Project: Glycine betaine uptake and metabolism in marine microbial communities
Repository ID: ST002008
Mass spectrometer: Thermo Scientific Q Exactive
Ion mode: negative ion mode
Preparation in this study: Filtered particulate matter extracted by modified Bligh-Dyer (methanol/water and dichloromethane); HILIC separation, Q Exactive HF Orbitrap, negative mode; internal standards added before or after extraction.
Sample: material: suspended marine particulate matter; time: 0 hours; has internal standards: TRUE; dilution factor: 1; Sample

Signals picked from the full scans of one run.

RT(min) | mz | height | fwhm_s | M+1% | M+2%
1.53 | 60.983 | 1.4e6 | 21 | - | -
1.55 | 61.001 | 1.1e6 | 8 | - | -
1.61 | 106.040 | 2.2e7 | 5 | - | -
1.61 | 109.040 | 3.1e6 | 5 | - | -
1.61 | 65.013 | 2.7e6 | 4 | - | -
1.61 | 120.056 | 1.7e6 | 10 | - | -
1.61 | 92.024 | 1.7e6 | 5 | - | -
1.61 | 121.051 | 1.4e6 | 14 | - | -
1.61 | 163.062 | 1.2e6 | 5 | - | -
1.61 | 148.051 | 1.1e6 | 14 | - | -
1.69 | 130.040 | 1.3e6 | 4 | - | -
1.78 | 106.040 | 3.0e7 | 4 | 5 | -
1.78 | 83.024 | 5.8e6 | 4 | - | -
1.78 | 107.035 | 5.5e6 | 4 | - | -
1.78 | 109.040 | 4.3e6 | 4 | - | -
1.78 | 82.040 | 3.7e6 | 4 | - | -
1.78 | 91.029 | 3.2e6 | 4 | - | -
1.78 | 65.013 | 3.2e6 | 4 | - | -
1.78 | 132.056 | 3.2e6 | 4 | - | -
1.78 | 145.051 | 2.5e6 | 4 | - | -
1.78 | 92.024 | 2.3e6 | 4 | - | -
1.78 | 120.056 | 1.9e6 | 4 | - | -
1.78 | 68.013 | 1.6e6 | 4 | - | -
1.78 | 136.051 | 1.5e6 | 4 | - | -
1.78 | 105.045 | 1.5e6 | 4 | - | -
1.78 | 82.029 | 1.5e6 | 4 | - | -
1.78 | 130.040 | 1.4e6 | 4 | - | -
1.78 | 163.062 | 1.4e6 | 4 | - | -
1.78 | 121.051 | 1.3e6 | 4 | - | -
1.78 | 123.055 | 1.3e6 | 4 | - | -
1.78 | 148.051 | 1.3e6 | 4 | - | -
1.78 | 186.078 | 1.3e6 | 4 | - | -
1.78 | 133.051 | 1.3e6 | 4 | - | -
1.78 | 111.055 | 1.2e6 | 4 | - | -
1.78 | 66.008 | 1.2e6 | 3 | - | -
1.78 | 157.051 | 1.2e6 | 5 | - | -
1.78 | 150.066 | 1.2e6 | 4 | - | -
1.78 | 159.067 | 1.2e6 | 4 | - | -
1.78 | 131.035 | 1.2e6 | 4 | - | -
1.78 | 134.035 | 1.1e6 | 4 | - | -
1.78 | 171.067 | 1.1e6 | 5 | - | -
1.78 | 147.067 | 1.1e6 | 5 | - | -
1.83 | 116.927 | 2.9e6 | 8 | - | -
1.91 | 116.927 | 2.9e6 | 19 | - | -
1.94 | 106.040 | 1.3e7 | 4 | - | -
1.94 | 107.035 | 2.7e6 | 4 | - | -
1.94 | 132.056 | 1.6e6 | 4 | - | -
1.95 | 171.138 | 1.9e6 | 8 | 8 | -
2.02 | 157.122 | 8.6e6 | 7 | 9 | -
2.05 | 60.983 | 1.3e6 | 17 | - | -
2.09 | 106.040 | 3.2e7 | 4 | 6 | 1
2.09 | 107.035 | 5.7e6 | 4 | 4 | -
2.09 | 83.024 | 5.0e6 | 5 | - | -
2.09 | 143.107 | 4.9e6 | 7 | 9 | -
2.09 | 109.040 | 4.0e6 | 5 | 5 | -
2.09 | 132.056 | 3.2e6 | 4 | - | -
2.09 | 91.029 | 3.1e6 | 5 | - | -
2.09 | 65.013 | 3.0e6 | 4 | - | -
2.09 | 82.040 | 2.8e6 | 5 | - | -
2.09 | 92.024 | 2.4e6 | 4 | - | -
2.09 | 145.051 | 2.1e6 | 4 | - | -
2.09 | 120.056 | 2.1e6 | 4 | - | -
2.09 | 130.040 | 1.7e6 | 4 | - | -
2.09 | 121.051 | 1.6e6 | 4 | - | -
2.09 | 136.051 | 1.6e6 | 5 | - | -
2.09 | 131.035 | 1.5e6 | 4 | - | -
2.09 | 105.045 | 1.4e6 | 4 | - | -
2.09 | 133.051 | 1.4e6 | 4 | - | -
2.09 | 68.013 | 1.4e6 | 4 | - | -
2.09 | 163.062 | 1.3e6 | 4 | - | -
2.09 | 159.067 | 1.3e6 | 4 | - | -
2.09 | 157.051 | 1.3e6 | 4 | - | -
2.09 | 171.067 | 1.2e6 | 7 | - | -
2.09 | 118.040 | 1.2e6 | 4 | - | -
2.09 | 148.051 | 1.2e6 | 6 | - | -
2.09 | 186.078 | 1.1e6 | 4 | - | -
2.11 | 107.036 | 1.4e6 | 8 | - | -
2.22 | 116.927 | 2.3e6 | 8 | - | -
2.23 | 129.091 | 2.6e6 | 7 | 8 | -
2.30 | 60.996 | 7.1e6 | 133 | - | -
2.30 | 60.983 | 1.4e6 | 20 | - | -
2.31 | 106.040 | 2.3e7 | 6 | 5 | -
2.31 | 132.056 | 3.0e6 | 5 | - | -
2.31 | 120.056 | 1.7e6 | 4 | - | -
2.31 | 121.051 | 1.5e6 | 4 | - | -
2.31 | 145.051 | 1.4e6 | 6 | - | -
2.31 | 130.040 | 1.3e6 | 5 | - | -
2.31 | 105.045 | 1.2e6 | 4 | - | -
2.31 | 131.035 | 1.2e6 | 5 | - | -
2.31 | 133.051 | 1.2e6 | 7 | - | -
2.31 | 171.067 | 1.2e6 | 5 | - | -
2.31 | 118.040 | 1.1e6 | 5 | - | -
2.36 | 60.983 | 1.4e6 | 8 | - | -
2.41 | 131.035 | 1.4e6 | 4 | - | -
2.41 | 118.040 | 1.3e6 | 3 | - | -
2.44 | 115.075 | 1.5e7 | 6 | 7 | -
2.44 | 116.927 | 2.1e6 | 11 | - | -
2.47 | 106.040 | 4.0e7 | 3 | 6 | -
2.47 | 107.035 | 7.1e6 | 4 | - | -
2.47 | 109.040 | 4.9e6 | 3 | - | -
2.47 | 132.056 | 4.5e6 | 4 | - | -
2.47 | 91.029 | 3.9e6 | 3 | - | -
2.47 | 145.051 | 3.2e6 | 3 | - | -
2.47 | 120.056 | 2.4e6 | 4 | - | -
2.47 | 130.040 | 2.3e6 | 4 | - | -
2.47 | 121.051 | 2.2e6 | 4 | - | -
2.47 | 105.045 | 2.1e6 | 4 | - | -
2.47 | 163.062 | 1.9e6 | 3 | - | -
2.47 | 171.067 | 1.9e6 | 4 | - | -
2.47 | 133.051 | 1.9e6 | 3 | - | -
2.47 | 148.051 | 1.8e6 | 3 | - | -
2.47 | 157.051 | 1.7e6 | 4 | - | -
2.47 | 159.067 | 1.6e6 | 3 | - | -
2.47 | 186.078 | 1.5e6 | 3 | - | -
2.47 | 61.001 | 1.5e6 | 52 | - | -
2.47 | 147.067 | 1.4e6 | 3 | 18 | 10
2.47 | 134.035 | 1.3e6 | 4 | - | -
2.47 | 66.008 | 1.3e6 | 7 | - | -
2.47 | 177.077 | 1.1e6 | 3 | - | -
2.48 | 83.024 | 5.0e6 | 4 | - | -
2.48 | 82.040 | 3.5e6 | 4 | - | -
2.48 | 65.013 | 3.4e6 | 3 | - | -
2.48 | 92.024 | 3.0e6 | 3 | - | -
2.48 | 136.051 | 1.8e6 | 3 | - | -
2.48 | 68.013 | 1.4e6 | 4 | - | -
2.48 | 122.035 | 1.3e6 | 3 | - | -
2.48 | 111.055 | 1.3e6 | 3 | - | -
2.48 | 150.066 | 1.3e6 | 3 | - | -
2.48 | 81.045 | 1.3e6 | 4 | - | -
2.48 | 82.029 | 1.1e6 | 3 | - | -
2.50 | 60.967 | 1.2e6 | 4 | - | -
2.51 | 60.996 | 6.9e6 | 16 | - | -
2.53 | 60.983 | 1.4e6 | 11 | - | -
2.61 | 120.056 | 1.3e6 | 6 | - | -
2.61 | 60.983 | 1.1e6 | 6 | - | -
2.65 | 106.040 | 1.8e7 | 6 | - | -
2.65 | 107.035 | 3.7e6 | 6 | 4 | -
2.65 | 109.040 | 2.7e6 | 6 | - | -
2.65 | 132.056 | 2.2e6 | 6 | - | -
2.65 | 124.990 | 2.1e6 | 6 | - | -
2.65 | 82.040 | 1.8e6 | 4 | - | -
2.65 | 145.051 | 1.6e6 | 6 | - | -
2.65 | 92.024 | 1.4e6 | 4 | - | -
2.68 | 91.021 | 5.4e6 | 5 | - | -
2.68 | 101.060 | 3.7e6 | 5 | - | -
2.68 | 60.967 | 1.5e6 | 5 | - | -
2.70 | 209.045 | 2.7e6 | 4 | - | -
2.70 | 121.028 | 2.6e6 | 4 | - | -
2.78 | 116.927 | 2.0e6 | 51 | - | -
2.79 | 166.053 | 1.1e6 | 257 | - | -
2.84 | 60.983 | 1.3e6 | 17 | - | -
2.88 | 106.040 | 1.1e7 | 4 | - | -
2.88 | 91.029 | 1.6e6 | 4 | - | -
2.88 | 82.040 | 1.4e6 | 4 | - | -
2.95 | 337.906 | 1.2e6 | 222 | - | -
2.99 | 60.983 | 1.3e6 | 7 | - | -
3.10 | 60.008 | 3.1e6 | 75 | - | -
3.10 | 94.979 | 2.2e6 | 88 | - | -
3.12 | 60.992 | 6.9e8 | 193 | - | -
3.12 | 62.996 | 7.6e6 | 193 | - | -
3.15 | 60.983 | 1.2e6 | 16 | - | -
3.16 | 80.964 | 1.4e6 | 113 | - | -
3.23 | 61.001 | 1.4e6 | 14 | - | -
3.34 | 61.995 | 8.6e6 | 4 | - | -
3.38 | 106.040 | 9.7e6 | 7 | 6 | -
3.38 | 107.035 | 1.8e6 | 7 | - | -
3.38 | 109.040 | 1.7e6 | 7 | - | -
3.38 | 82.040 | 1.3e6 | 7 | - | -
3.38 | 91.029 | 1.2e6 | 7 | - | -
3.38 | 65.013 | 1.1e6 | 8 | - | -
3.40 | 94.979 | 2.3e6 | 11 | - | -
3.41 | 60.983 | 1.5e6 | 16 | - | -
3.43 | 83.024 | 1.9e6 | 15 | - | -
3.46 | 129.060 | 4.7e6 | 22 | 6 | -
3.52 | 106.040 | 8.7e6 | 5 | - | -
3.52 | 107.035 | 2.0e6 | 3 | - | -
3.52 | 132.056 | 1.3e6 | 3 | - | -
3.59 | 94.979 | 2.3e6 | 10 | - | -
3.60 | 60.983 | 1.3e6 | 15 | - | -
3.62 | 61.001 | 1.1e6 | 7 | - | -
3.66 | 94.979 | 2.5e6 | 6 | - | -
3.68 | 116.927 | 1.9e6 | 7 | - | -
3.69 | 283.264 | 1.4e6 | 426 | - | -
3.79 | 60.967 | 1.5e6 | 9 | - | -
3.80 | 116.927 | 1.8e6 | 20 | - | -
3.83 | 106.040 | 1.5e7 | 4 | 4 | -
3.83 | 107.035 | 2.6e6 | 6 | - | -
3.83 | 132.056 | 2.0e6 | 4 | - | -
3.83 | 91.029 | 1.4e6 | 6 | - | -
3.83 | 120.056 | 1.2e6 | 4 | - | -
3.93 | 94.979 | 2.8e6 | 28 | - | -
3.94 | 126.904 | 2.0e6 | 11 | - | -
3.96 | 61.987 | 5.5e6 | 7 | - | -
3.99 | 61.000 | 1.5e6 | 42 | - | -
4.01 | 106.040 | 8.9e6 | 5 | - | -
4.01 | 109.040 | 1.3e6 | 6 | - | -
4.01 | 82.040 | 1.1e6 | 4 | - | -
4.02 | 60.967 | 1.3e6 | 11 | - | -
4.10 | 132.056 | 1.2e6 | 7 | - | -
4.10 | 61.001 | 1.2e6 | 7 | - | -
4.13 | 61.987 | 1.9e7 | 19 | - | -
4.13 | 83.024 | 2.3e6 | 4 | - | -
4.13 | 60.983 | 1.4e6 | 23 | - | -
4.15 | 60.967 | 1.4e6 | 5 | - | -
4.21 | 114.019 | 1.8e6 | 14 | - | -
4.22 | 61.000 | 1.4e6 | 17 | - | -
4.24 | 115.025 | 3.0e6 | 15 | - | -
4.26 | 60.967 | 1.5e6 | 6 | - | -
4.32 | 60.988 | 7.3e6 | 178 | - | -
4.33 | 62.996 | 7.8e6 | 158 | - | -
4.41 | 60.983 | 1.5e6 | 7 | - | -
4.49 | 60.983 | 1.3e6 | 4 | - | -
4.55 | 60.983 | 1.4e6 | 4 | - | -
4.65 | 83.024 | 1.7e6 | 6 | - | -
4.65 | 61.002 | 1.4e6 | 6 | - | -
4.65 | 91.029 | 1.1e6 | 6 | - | -
4.66 | 106.040 | 1.3e7 | 6 | 6 | -
4.66 | 109.039 | 1.8e6 | 6 | - | -
4.66 | 82.040 | 1.4e6 | 5 | - | -
4.66 | 132.056 | 1.3e6 | 7 | - | -
4.66 | 145.051 | 1.2e6 | 5 | - | -
4.66 | 92.024 | 1.1e6 | 4 | - | -
4.69 | 179.087 | 2.9e6 | 38 | 9 | -
4.74 | 107.035 | 2.3e6 | 3 | - | -
4.74 | 65.013 | 1.1e6 | 6 | - | -
4.75 | 60.992 | 7.0e8 | 158 | - | -
4.79 | 61.000 | 1.3e6 | 29 | - | -
4.86 | 116.927 | 1.3e6 | 12 | - | -
4.91 | 60.983 | 1.3e6 | 7 | - | -
4.96 | 106.040 | 7.9e6 | 10 | - | -
4.97 | 60.983 | 1.2e6 | 7 | - | -
5.07 | 106.040 | 4.6e6 | 4 | - | -
5.14 | 61.000 | 1.4e6 | 26 | - | -
5.16 | 94.979 | 3.9e6 | 84 | - | -
5.21 | 61.995 | 1.1e7 | 158 | - | -
5.21 | 60.967 | 1.3e6 | 7 | - | -
5.21 | 61.017 | 1.1e6 | 8 | - | -
5.24 | 60.983 | 1.3e6 | 12 | - | -
5.24 | 116.927 | 1.3e6 | 67 | - | -
5.44 | 60.967 | 2.0e6 | 7 | - | -
5.45 | 109.040 | 1.6e6 | 4 | - | -
5.45 | 61.017 | 1.6e6 | 5 | - | -
5.45 | 82.040 | 1.2e6 | 4 | - | -
5.45 | 91.029 | 1.1e6 | 7 | - | -
5.47 | 60.983 | 1.3e6 | 9 | - | -
5.48 | 136.040 | 4.7e6 | 21 | 6 | -
5.51 | 106.040 | 9.2e6 | 4 | 5 | -
5.51 | 83.024 | 2.6e6 | 4 | - | -
5.51 | 107.035 | 1.9e6 | 4 | - | -
5.51 | 60.983 | 1.2e6 | 16 | - | -
5.51 | 132.056 | 1.2e6 | 4 | - | -
5.61 | 109.040 | 1.3e6 | 5 | - | -
5.61 | 82.040 | 1.1e6 | 4 | - | -
5.62 | 106.040 | 7.5e6 | 5 | - | -
5.62 | 107.035 | 1.6e6 | 5 | - | -
5.62 | 132.056 | 1.2e6 | 4 | - | -
5.70 | 106.040 | 1.9e7 | 4 | 6 | -
5.70 | 107.035 | 3.1e6 | 4 | - | -
5.70 | 83.024 | 2.8e6 | 5 | - | -
5.70 | 109.040 | 2.6e6 | 4 | - | -
5.70 | 82.040 | 2.2e6 | 4 | - | -
5.70 | 65.013 | 2.1e6 | 5 | - | -
5.70 | 91.029 | 1.9e6 | 4 | - | -
5.70 | 132.056 | 1.8e6 | 5 | - | -
5.70 | 92.024 | 1.5e6 | 5 | - | -
5.70 | 145.051 | 1.4e6 | 5 | - | -
5.72 | 60.982 | 1.1e6 | 4 | - | -
5.76 | 60.967 | 1.2e6 | 8 | - | -
5.78 | 60.988 | 7.3e6 | 119 | - | -
5.82 | 60.983 | 1.3e6 | 6 | - | -
5.86 | 94.979 | 3.3e6 | 20 | - | -
5.90 | 60.983 | 1.4e6 | 14 | - | -
5.96 | 61.995 | 9.3e6 | 5 | - | -
6.03 | 62.996 | 7.5e6 | 22 | - | -
6.06 | 61.000 | 1.5e6 | 25 | - | -
6.09 | 60.992 | 6.8e8 | 22 | - | -
6.09 | 106.040 | 7.2e6 | 5 | - | -
6.09 | 107.035 | 1.6e6 | 5 | - | -
6.12 | 94.979 | 3.3e6 | 65 | - | -
6.15 | 60.008 | 1.8e6 | 35 | - | -
6.21 | 124.990 | 6.0e6 | 41 | - | -
6.24 | 60.983 | 1.3e6 | 15 | - | -
6.33 | 60.008 | 2.1e6 | 6 | - | -
6.33 | 61.017 | 1.2e6 | 4 | - | -
6.35 | 61.995 | 9.0e6 | 4 | - | -
6.35 | 106.040 | 8.2e6 | 4 | - | -
6.35 | 83.024 | 2.2e6 | 4 | - | -
6.35 | 107.035 | 1.5e6 | 4 | - | -
6.35 | 109.040 | 1.3e6 | 4 | - | -
6.38 | 61.000 | 1.4e6 | 24 | - | -
6.42 | 60.967 | 1.5e6 | 6 | - | -
6.45 | 61.001 | 1.2e6 | 6 | - | -
6.53 | 60.983 | 1.2e6 | 4 | - | -
6.64 | 60.996 | 6.9e6 | 21 | - | -
6.67 | 107.035 | 1.3e6 | 5 | - | -
6.69 | 60.008 | 2.7e6 | 25 | - | -
6.69 | 60.967 | 1.2e6 | 8 | - | -
6.72 | 60.983 | 1.4e6 | 11 | - | -
6.75 | 61.001 | 1.2e6 | 5 | - | -
6.76 | 60.983 | 1.3e6 | 16 | - | -
6.91 | 124.990 | 1.6e6 | 11 | - | -
6.97 | 106.040 | 4.8e6 | 6 | - | -
6.97 | 83.024 | 1.9e6 | 7 | - | -
6.97 | 107.035 | 1.1e6 | 7 | - | -
6.97 | 109.040 | 1.1e6 | 6 | - | -
7.00 | 60.983 | 1.4e6 | 23 | - | -
7.03 | 62.996 | 7.8e6 | 93 | - | -
7.03 | 94.979 | 3.0e6 | 16 | - | -
7.05 | 128.034 | 1.6e6 | 30 | - | -
7.05 | 61.000 | 1.3e6 | 45 | - | -
7.08 | 80.916 | 3.8e7 | 39 | - | -
7.08 | 78.918 | 3.2e7 | 39 | - | -
7.08 | 142.916 | 3.9e6 | 44 | - | -
7.08 | 180.841 | 2.2e6 | 49 | - | -
7.09 | 60.008 | 2.9e6 | 19 | 5 | -
7.11 | 178.843 | 1.9e6 | 50 | - | -
7.14 | 140.918 | 3.6e6 | 38 | - | -
7.17 | 61.001 | 1.1e6 | 6 | - | -
7.19 | 60.967 | 1.6e6 | 9 | - | -
7.19 | 61.017 | 1.5e6 | 5 | - | -
7.35 | 61.995 | 1.0e7 | 91 | - | -
7.35 | 94.979 | 2.7e6 | 7 | - | -
7.35 | 60.008 | 2.4e6 | 6 | - | -
7.35 | 60.967 | 1.4e6 | 6 | - | -
7.35 | 182.824 | 1.1e6 | 64 | - | -
7.36 | 106.040 | 9.9e6 | 4 | 5 | -
7.36 | 83.024 | 2.5e6 | 4 | - | -
7.36 | 107.035 | 2.1e6 | 4 | - | -
7.36 | 109.040 | 1.9e6 | 4 | - | -
7.36 | 303.681 | 1.6e6 | 69 | - | -
7.36 | 132.056 | 1.2e6 | 8 | - | -
7.36 | 91.029 | 1.1e6 | 4 | - | -
7.38 | 61.000 | 1.4e6 | 18 | - | -
7.45 | 60.992 | 6.9e8 | 135 | - | -
7.47 | 94.979 | 2.9e6 | 7 | - | -
7.48 | 106.040 | 1.0e7 | 4 | - | -
7.48 | 107.035 | 2.8e6 | 4 | - | -
7.48 | 132.056 | 1.4e6 | 4 | - | -
7.48 | 145.051 | 1.2e6 | 4 | - | -
7.50 | 60.996 | 7.0e6 | 64 | - | -
7.51 | 60.967 | 1.3e6 | 6 | - | -
7.54 | 94.979 | 2.8e6 | 7 | - | -
7.56 | 83.024 | 2.8e6 | 5 | - | -
7.56 | 65.013 | 1.4e6 | 4 | - | -
7.58 | 106.040 | 9.9e6 | 5 | 5 | -
7.58 | 107.035 | 2.2e6 | 4 | - | -
7.58 | 109.040 | 1.6e6 | 7 | - | -
7.58 | 82.040 | 1.2e6 | 5 | - | -
7.58 | 91.029 | 1.2e6 | 5 | - | -
7.62 | 60.008 | 2.7e6 | 25 | - | -
7.64 | 304.680 | 1.8e6 | 64 | - | -
7.64 | 80.964 | 1.4e6 | 37 | - | -
7.64 | 132.056 | 1.2e6 | 4 | - | -
7.64 | 306.678 | 1.1e6 | 58 | - | -
7.68 | 302.682 | 1.1e6 | 60 | - | -
7.71 | 61.000 | 1.4e6 | 31 | - | -
7.73 | 60.983 | 1.3e6 | 12 | - | -
7.79 | 61.001 | 1.4e6 | 8 | - | -
7.85 | 94.979 | 2.9e6 | 23 | - | -
7.88 | 61.995 | 8.5e6 | 4 | - | -
7.93 | 62.996 | 7.0e6 | 49 | - | -
8.00 | 248.973 | 8.4e7 | 382 | 2 | -
8.00 | 107.035 | 3.8e6 | 4 | - | -
8.00 | 134.893 | 3.5e6 | 48 | - | -
8.00 | 132.056 | 1.4e6 | 4 | - | -
8.00 | 121.051 | 1.1e6 | 5 | - | -
8.03 | 60.967 | 1.6e6 | 9 | - | -
8.05 | 61.016 | 1.1e6 | 13 | - | -
8.10 | 94.979 | 2.3e6 | 7 | - | -
8.14 | 170.832 | 1.3e6 | 31 | - | -
8.22 | 94.979 | 2.2e6 | 11 | - | -
8.25 | 92.927 | 1.1e6 | 10 | - | -
8.30 | 60.983 | 1.1e6 | 8 | - | -
8.31 | 98.966 | 2.2e6 | 14 | - | -
8.39 | 98.966 | 2.6e6 | 9 | - | -
8.39 | 107.035 | 1.6e6 | 5 | - | -
8.41 | 106.040 | 6.7e6 | 8 | - | -
8.43 | 128.891 | 2.1e6 | 21 | - | -
8.43 | 94.924 | 1.2e6 | 20 | - | -
8.60 | 128.891 | 1.8e6 | 7 | - | -
8.60 | 94.924 | 1.1e6 | 35 | - | -
8.75 | 153.038 | 1.5e6 | 13 | 5 | -
8.89 | 61.987 | 1.7e6 | 8 | - | -
8.91 | 106.040 | 3.8e6 | 15 | - | -
8.92 | 155.001 | 2.1e6 | 60 | - | -
9.00 | 61.987 | 1.9e6 | 9 | - | -
9.27 | 61.987 | 2.1e6 | 12 | - | -
9.30 | 70.945 | 1.6e6 | 25 | - | -
9.32 | 72.942 | 1.2e6 | 25 | - | -
9.35 | 61.987 | 2.2e6 | 14 | - | -
9.35 | 61.995 | 2.1e6 | 4 | - | -
9.46 | 72.942 | 1.8e6 | 13 | - | -
9.47 | 70.945 | 2.2e6 | 13 | - | -
9.60 | 96.969 | 1.2e7 | 72 | - | -
9.61 | 98.966 | 4.9e6 | 72 | - | -
9.61 | 154.017 | 2.7e6 | 11 | 4 | -
9.61 | 92.927 | 1.7e6 | 83 | - | -
9.63 | 167.012 | 1.8e6 | 14 | - | -
9.63 | 94.924 | 1.2e6 | 39 | - | -
9.64 | 130.888 | 5.8e6 | 8 | 10 | 37
